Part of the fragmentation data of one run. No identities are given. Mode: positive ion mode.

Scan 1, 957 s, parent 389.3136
389.3129 (999), 387.2983 (224), 308.2576 (80), 290.2483 (54), 220.1690 (36)

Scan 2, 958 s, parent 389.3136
389.3132 (999), 387.2982 (146), 290.2484 (50), 308.2582 (45), 220.1691 (39)

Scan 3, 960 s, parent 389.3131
389.3138 (999), 387.2983 (144), 308.2594 (46)

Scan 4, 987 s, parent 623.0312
623.0316 (999), 540.0052 (775), 477.9902 (504), 393.9724 (372), 475.9942 (308), 455.9895 (305), 558.0159 (282), 413.9767 (252), 331.9544 (243), 415.9721 (231), 351.9604 (185), 269.9366 (168), 289.9437 (145), 125.9914 (126), 287.9488 (118), 353.9572 (100), 291.9386 (99), 391.9758 (93), 329.9576 (90), 333.9493 (89), 457.9850 (83), 541.0092 (80)

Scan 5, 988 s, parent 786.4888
220.1700 (999), 786.4916 (273), 221.1739 (142), 322.2379 (107), 614.4769 (94), 276.1960 (86), 221.1546 (82), 615.4786 (69), 304.2288 (67)

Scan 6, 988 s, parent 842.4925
311.2581 (999), 842.4918 (409), 312.2630 (198), 155.0098 (77), 237.2222 (64), 434.2679 (47)

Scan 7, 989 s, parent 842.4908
311.2582 (999), 842.4916 (424), 312.2617 (203), 155.0107 (81), 237.2231 (59), 434.2664 (43)

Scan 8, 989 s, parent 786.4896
220.1699 (999), 786.4883 (343), 221.1735 (169), 221.1532 (137), 614.4771 (120), 322.2385 (109), 615.4744 (98), 304.2277 (94), 276.1968 (82)

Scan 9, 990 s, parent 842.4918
311.2586 (999), 842.4938 (389), 312.2618 (196), 155.0106 (83), 434.2672 (55), 135.1174 (46)

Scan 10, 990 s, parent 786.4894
220.1698 (999), 786.4932 (308), 221.1720 (137), 221.1539 (111), 614.4783 (106), 276.1971 (97), 322.2385 (83), 615.4717 (79), 304.2274 (62)

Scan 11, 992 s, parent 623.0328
623.0314 (999), 540.0049 (816), 393.9702 (435), 477.9901 (344), 331.9541 (308), 475.9939 (305), 455.9886 (292), 558.0146 (264), 413.9759 (215), 415.9734 (199), 351.9613 (199), 290.9268 (148), 125.9919 (136), 329.9583 (119), 289.9414 (115), 353.9573 (106), 269.9344 (104), 291.9387 (101), 267.9417 (97), 311.9453 (88), 333.9510 (87), 373.9652 (83)

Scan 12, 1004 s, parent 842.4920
311.2587 (999), 842.4931 (448), 312.2621 (214), 155.0107 (135), 237.2219 (64), 434.2672 (58)

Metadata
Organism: Vibrio coralliilyticus
Mass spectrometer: impact II
Sample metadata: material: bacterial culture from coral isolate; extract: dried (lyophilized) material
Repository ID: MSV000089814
